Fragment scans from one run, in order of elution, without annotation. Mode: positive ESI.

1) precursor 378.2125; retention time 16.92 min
-----
99.0449 41
113.1157 24
115.1549 22
123.1399 18
137.0802 10
141.1395 19
155.1267 15
157.1490 29
195.2230 9
231.1128 10
248.1687 21
301.2037 13
311.2699 9
318.1598 20
333.2434 9
343.3695 12
360.3054 100
361.2123 77
-----

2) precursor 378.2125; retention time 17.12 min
-----
99.0758 42
101.1269 27
109.1137 8
111.1455 16
113.1205 17
115.0301 22
131.0891 8
139.1843 9
141.1482 24
153.0656 9
157.0889 37
171.1814 9
248.2637 19
290.1385 8
318.1529 12
343.2817 10
360.2722 100
361.2667 91
-----

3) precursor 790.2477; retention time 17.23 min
-----
149.0449 15
184.0732 25
221.0845 6
223.0635 13
225.0433 7
237.0794 61
266.9996 12
281.0513 32
285.0096 24
299.0617 23
311.0985 4
341.0178 41
355.0702 100
359.0290 34
371.1035 6
415.0356 8
429.0894 12
445.2163 3
-----

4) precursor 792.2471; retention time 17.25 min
-----
184.0645 47
281.0401 4
355.1436 5
357.1025 4
371.0971 5
373.1530 6
429.1466 7
430.1266 5
431.1136 12
447.1207 7
503.0743 12
504.1121 12
505.1182 28
521.1866 7
727.0330 5
741.8284 5
743.1279 100
757.2809 16
-----

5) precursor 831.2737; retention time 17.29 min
-----
184.0622 100
185.1318 4
250.2335 39
264.2581 6
488.5833 40
489.5375 17
490.5502 7
506.6644 45
507.6195 18
647.6430 7
668.7927 5
711.7200 30
743.1637 4
770.6578 9
771.5952 67
772.6481 65
813.5635 17
814.6904 4
-----

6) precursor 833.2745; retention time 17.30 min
-----
184.0555 28
473.3949 8
508.7504 8
591.5209 8
648.6502 8
680.6673 10
701.6126 9
703.4988 14
712.6523 8
713.5558 17
743.5179 12
773.6646 100
774.7090 39
789.5632 10
796.7486 8
814.7761 12
815.5906 24
816.5801 22
-----

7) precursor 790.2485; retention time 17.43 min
-----
146.9812 15
149.0445 10
155.9112 5
184.0736 100
185.0787 7
222.8809 5
223.0656 10
225.0406 6
237.0796 37
281.0515 23
285.0099 24
299.0610 13
341.0184 20
355.0705 58
359.0293 16
463.4890 6
585.5049 8
607.4719 32
-----

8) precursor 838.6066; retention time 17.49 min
-----
476.4760 3
478.3003 3
502.3461 5
524.4369 6
565.1997 2
584.4030 2
594.4100 2
653.5557 100
655.5248 5
708.6288 2
778.5999 14
779.5660 14
780.6031 78
802.5130 4
803.6871 4
820.6157 6
821.7096 3
831.9598 3
-----

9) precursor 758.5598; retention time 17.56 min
-----
184.0082 100
185.0459 25
186.0891 8
698.4271 1
699.5495 2
-----

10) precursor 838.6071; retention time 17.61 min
-----
495.2629 2
502.3324 3
524.4090 5
528.4185 5
582.4132 2
610.0358 2
653.5685 100
740.6743 2
775.7005 3
777.8863 3
778.6277 20
779.5618 7
780.6790 28
802.7396 2
803.7298 4
808.9108 2
820.6670 4
821.5784 3
-----

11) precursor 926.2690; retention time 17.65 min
-----
281.1400 4
355.1246 10
356.1436 7
357.1812 10
371.1432 9
372.1543 4
429.1713 19
430.2084 15
431.1420 18
445.1467 10
446.1888 5
447.1091 6
503.2635 3
505.1891 4
579.2265 3
889.1876 5
890.1714 13
891.2407 100
-----

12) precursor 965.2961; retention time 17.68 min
-----
505.0477 18
657.6302 19
665.5085 22
677.5273 27
778.7751 32
782.8286 28
804.8071 35
805.6973 43
806.6901 46
821.5521 21
878.5994 26
880.6630 100
906.6226 29
907.5044 17
928.5869 31
929.8737 22
947.0605 43
947.8125 62
-----

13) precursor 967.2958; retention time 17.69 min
-----
506.0099 26
686.3539 16
756.8738 16
778.6353 19
794.2213 18
800.9807 16
804.8248 100
805.7256 43
806.6322 20
809.7490 21
850.7768 33
866.1931 24
881.8329 16
903.5273 15
907.9135 34
909.0319 16
949.1087 26
949.9179 50
-----

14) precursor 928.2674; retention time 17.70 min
-----
355.0737 12
356.1511 11
357.1258 14
358.2203 5
373.2277 9
429.2134 10
430.1586 14
431.1045 20
432.2407 13
433.1801 9
447.2353 6
653.4639 6
782.8033 11
783.7196 7
877.3034 5
891.6220 16
892.7070 24
893.4271 100
-----

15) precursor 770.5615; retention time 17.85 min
-----
184.0217 100
185.0264 21
186.0131 6
645.5715 2
646.5389 4
711.5974 1
-----

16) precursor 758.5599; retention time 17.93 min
-----
184.0914 100
185.0617 23
186.0437 7
634.6452 2
-----

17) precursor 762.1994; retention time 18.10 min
-----
184.0734 20
223.0639 58
224.0643 15
225.0448 26
266.9997 18
281.0514 52
282.0514 20
283.0487 26
285.0095 30
286.0110 11
287.0068 16
299.0616 37
300.0631 17
301.0591 19
355.0705 100
356.0710 46
357.0683 82
359.0282 11
-----

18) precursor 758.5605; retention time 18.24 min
-----
184.0340 100
185.0441 23
186.0702 9
281.0790 2
429.0481 2
503.2202 3
535.5076 1
634.5874 2
698.5671 5
699.5488 1
723.3608 1
740.5764 2
741.5471 2
-----

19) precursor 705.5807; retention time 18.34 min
-----
124.9998 2
184.0734 100
185.0771 26
186.0776 11
-----

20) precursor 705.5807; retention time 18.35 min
-----
184.0779 100
185.0645 33
186.0788 13
686.5779 2
687.6385 14
-----

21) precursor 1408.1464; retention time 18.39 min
-----
367.1039 2
685.6615 3
686.6523 3
703.6865 87
704.6136 100
705.5921 19
717.6453 4
718.6593 5
719.7261 1
807.7223 1
886.7869 62
887.7235 84
888.6841 19
-----

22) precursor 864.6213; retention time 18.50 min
-----
520.6319 1
521.8915 3
522.8021 3
539.7759 2
633.7180 1
732.5791 2
733.6165 13
806.6789 100
829.0104 1
846.7789 24
-----

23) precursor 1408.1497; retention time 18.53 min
-----
367.2614 1
685.6581 2
686.6896 3
703.7349 95
704.6948 100
705.6378 24
717.6436 5
718.6903 4
806.7677 1
807.8159 1
886.7454 70
887.7631 93
888.7710 21
-----

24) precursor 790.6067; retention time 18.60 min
-----
104.1062 2
113.9066 2
124.9998 4
149.9211 2
172.1355 2
183.0340 2
184.0734 100
200.1074 1
247.9716 2
290.9243 2
367.4092 2
404.8758 2
478.3176 3
523.1749 2
532.8229 2
670.4329 2
739.4517 2
786.4458 2
-----

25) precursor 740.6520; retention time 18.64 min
-----
184.0799 100
185.0777 25
186.0625 10
599.6339 5
681.5588 4
710.7977 15
722.7276 17
-----

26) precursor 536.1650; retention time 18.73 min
-----
147.0658 13
149.0450 48
167.0555 7
221.0847 14
223.0638 10
225.0433 3
239.0951 4
281.0513 100
297.0835 2
299.0620 70
326.9662 11
341.0183 16
344.9769 17
355.0703 3
359.0290 12
399.0057 1
415.0370 53
503.1078 3
-----

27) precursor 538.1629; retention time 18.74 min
-----
147.0656 20
149.0449 77
151.0416 19
221.0846 14
223.0653 12
281.0511 85
282.0515 39
283.0483 100
299.0617 58
300.0623 29
301.0590 67
328.9628 14
343.0156 19
346.9739 24
361.0255 16
415.0362 13
416.0376 14
417.0349 88
-----

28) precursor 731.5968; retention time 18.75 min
-----
124.9997 3
184.0733 100
185.0768 28
186.0776 11
237.0779 2
695.5443 1
-----

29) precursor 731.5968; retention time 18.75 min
-----
166.1565 1
184.0960 100
185.1049 26
186.0995 12
238.1591 3
655.4412 1
681.3098 1
682.2838 17
683.3204 2
703.9583 1
713.6864 19
714.5263 1
-----

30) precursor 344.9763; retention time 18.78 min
-----
177.1694 84
243.0638 23
245.2411 26
249.3084 25
287.2993 18
309.1546 16
317.2924 13
327.2271 100
328.1434 62
336.2668 64
-----

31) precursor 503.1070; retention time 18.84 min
-----
147.0658 29
149.0450 100
167.0556 15
221.0846 26
225.0434 1
239.0950 9
280.2639 1
281.0512 95
283.0288 1
299.0620 69
324.9891 1
326.9662 27
341.0181 23
344.9769 43
359.0288 17
399.0048 2
415.0370 54
-----

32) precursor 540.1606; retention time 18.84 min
-----
149.0449 61
150.0442 16
151.0417 45
281.0510 23
282.0515 26
283.0482 100
284.0493 38
285.0454 37
299.0622 17
300.0624 21
301.0587 71
302.0593 26
303.0567 33
346.9737 16
348.9727 19
417.0339 29
418.0356 20
419.0331 80
-----

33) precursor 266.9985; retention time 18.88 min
-----
105.0922 57
108.1468 44
110.0222 49
111.0513 39
125.0894 43
213.1854 42
217.1517 44
249.9898 100
250.9843 61
-----

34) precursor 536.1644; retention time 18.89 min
-----
147.0658 14
149.0450 53
167.0555 6
207.0332 1
221.0846 14
223.0638 10
225.0435 3
239.0951 4
281.0513 100
297.0843 1
299.0620 75
326.9659 13
341.0181 15
344.9766 18
355.0705 3
359.0285 13
415.0371 53
503.1061 2
-----

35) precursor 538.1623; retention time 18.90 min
-----
147.0658 21
149.0449 89
150.0435 14
151.0418 22
167.0557 12
221.0843 15
281.0510 79
282.0514 38
283.0483 100
299.0617 65
300.0622 27
301.0589 71
328.9633 14
343.0149 16
346.9737 24
361.0270 17
416.0384 15
417.0346 89
-----

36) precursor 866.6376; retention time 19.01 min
-----
355.1650 7
356.1524 6
357.1914 8
373.1013 3
429.1093 6
447.1809 6
479.7075 2
503.1224 5
504.2396 2
505.3022 3
578.1696 7
579.2326 8
781.6379 5
808.6584 100
816.4879 14
817.3051 40
831.2710 12
849.7959 3
-----

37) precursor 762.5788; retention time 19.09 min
-----
124.9999 4
127.0044 2
184.0735 100
185.0771 42
186.0778 46
187.0812 11
188.0827 1
-----

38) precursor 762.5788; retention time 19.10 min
-----
184.1020 100
185.0702 51
186.0569 57
187.0361 12
188.1419 1
500.5594 1
-----

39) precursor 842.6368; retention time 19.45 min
-----
118.8379 5
146.9819 38
184.0735 54
324.8578 4
345.3198 6
383.7858 5
425.4928 4
480.3448 5
489.5432 5
492.0780 4
502.3340 5
548.4730 5
627.5753 5
637.5214 19
648.9728 5
659.5001 100
783.4949 8
-----

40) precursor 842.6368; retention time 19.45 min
-----
184.1451 2
478.3806 2
502.4425 1
504.3341 1
659.5597 13
775.4719 1
782.5543 6
783.5726 100
784.6251 42
824.7277 1
-----

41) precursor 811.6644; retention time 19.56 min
-----
184.0469 100
185.0538 19
186.1127 7
527.3707 2
751.5683 1
753.6966 43
811.6692 2
-----

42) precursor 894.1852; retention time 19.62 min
-----
757.0854 2
771.0307 9
787.0745 36
834.6078 2
844.4711 1
845.2166 9
858.4088 3
859.2180 21
861.0840 5
875.2029 5
876.5496 45
877.2095 100
878.2468 3
-----

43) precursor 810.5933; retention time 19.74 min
-----
184.0852 100
185.0600 15
186.0477 2
749.5754 1
750.5536 8
751.5142 4
-----

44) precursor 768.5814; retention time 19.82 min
-----
184.0632 100
185.0522 21
186.0380 5
480.4203 1
481.4749 2
526.4023 3
527.3997 6
528.3997 3
709.6844 5
-----

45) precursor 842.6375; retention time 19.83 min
-----
184.0696 4
504.4174 1
528.4368 3
552.5916 3
586.7198 1
611.5822 1
657.7389 2
724.7289 1
782.1773 2
783.5719 36
784.6951 100
789.6821 1
793.6213 2
795.8051 2
801.1031 1
806.7921 1
824.7901 2
832.8342 1
-----

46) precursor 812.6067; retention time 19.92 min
-----
184.1030 100
185.0329 19
186.0324 4
523.5044 2
752.5707 2
753.6302 2
769.4518 1
-----

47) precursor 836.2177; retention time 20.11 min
-----
184.0623 100
185.0862 9
357.1582 1
459.4485 1
511.0309 1
548.5626 1
653.6169 2
712.6472 1
713.3528 1
729.2921 2
775.5055 2
776.6660 12
777.6070 8
794.9050 1
800.7048 1
818.1264 4
819.2094 47
819.9562 2
-----

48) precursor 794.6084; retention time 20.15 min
-----
184.0399 100
508.3172 1
611.5095 13
734.8245 6
735.5220 85
736.5332 2
-----

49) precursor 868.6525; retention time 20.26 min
-----
464.4307 3
478.3895 2
490.3881 3
528.4323 3
554.4823 2
612.4864 2
628.6650 2
685.5684 2
737.6401 2
806.6490 2
808.6564 7
809.6073 8
810.6746 100
811.5883 2
818.5892 2
822.7375 2
833.1556 2
851.3666 3
-----

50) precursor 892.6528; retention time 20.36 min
-----
490.4841 2
526.3905 1
554.5735 1
627.5237 1
756.6807 2
760.7666 3
761.7283 14
764.9672 1
803.6491 1
804.2916 1
808.6633 1
832.6611 3
833.7590 7
834.6746 100
835.3347 1
874.7142 5
-----

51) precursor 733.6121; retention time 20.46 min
-----
184.0325 100
185.0236 28
186.0479 11
715.6500 16
-----

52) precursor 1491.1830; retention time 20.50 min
-----
713.6902 2
731.7053 50
745.7391 3
760.6972 68
774.7097 9
863.7698 2
884.7880 1
914.8468 2
943.7351 100
1432.3395 1
-----

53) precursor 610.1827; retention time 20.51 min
-----
147.0659 4
149.0450 14
167.0556 2
221.0847 30
225.0432 2
239.0952 9
266.9995 10
281.0514 19
285.0099 22
299.0620 14
326.9662 2
341.0187 1
344.9769 4
355.0704 100
400.9852 15
415.0374 10
418.9958 5
489.0558 2
-----

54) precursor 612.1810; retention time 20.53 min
-----
149.0448 40
221.0844 54
222.0847 15
223.0808 19
239.0949 17
266.9989 20
281.0511 28
282.0513 13
283.0483 19
285.0096 41
286.0100 19
287.0067 28
299.0618 18
301.0588 13
355.0701 75
356.0707 52
357.0677 100
402.9824 26
-----

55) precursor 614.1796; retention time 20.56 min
-----
221.1383 3
223.0868 4
269.0549 2
281.1169 3
282.0717 3
283.0478 5
284.0817 2
285.0096 2
355.1056 19
356.1529 29
357.0637 100
358.0733 51
359.0620 68
373.1786 5
374.1187 3
375.1954 4
581.1318 10
597.1169 11
-----

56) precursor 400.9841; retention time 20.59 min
-----
321.2101 2
322.2139 2
384.9506 1
385.9579 1
400.9850 100
-----

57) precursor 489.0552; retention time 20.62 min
-----
97.9975 4
128.0090 4
132.9919 4
133.8515 4
149.0452 21
157.9605 5
174.1481 4
400.9850 100
418.9954 29
441.4358 5
448.0649 4
450.4508 4
466.1154 4
-----

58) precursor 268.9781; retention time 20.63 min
-----
99.1040 2
108.9637 2
117.0248 2
165.9181 2
208.8780 2
268.9814 100
-----

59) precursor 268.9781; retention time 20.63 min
-----
111.1393 6
159.0113 8
169.2202 5
191.1495 19
211.0628 21
222.1975 8
223.2114 29
233.2437 21
241.1667 11
251.1063 100
260.8120 10
-----

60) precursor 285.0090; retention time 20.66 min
-----
100.0067 5
109.1154 8
113.1058 4
123.0921 3
125.1277 3
154.1893 11
156.9565 11
171.1607 10
195.1610 12
196.1173 12
229.2580 9
231.7450 3
239.2868 16
243.2474 43
249.1725 9
257.1686 5
267.2637 100
268.9991 53
-----

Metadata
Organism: Homo sapiens
MS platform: LTQ Velos ETD
Material: blood plasma
Clinical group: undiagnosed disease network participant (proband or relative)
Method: LC-MS/MS lipidomics positive mode
Data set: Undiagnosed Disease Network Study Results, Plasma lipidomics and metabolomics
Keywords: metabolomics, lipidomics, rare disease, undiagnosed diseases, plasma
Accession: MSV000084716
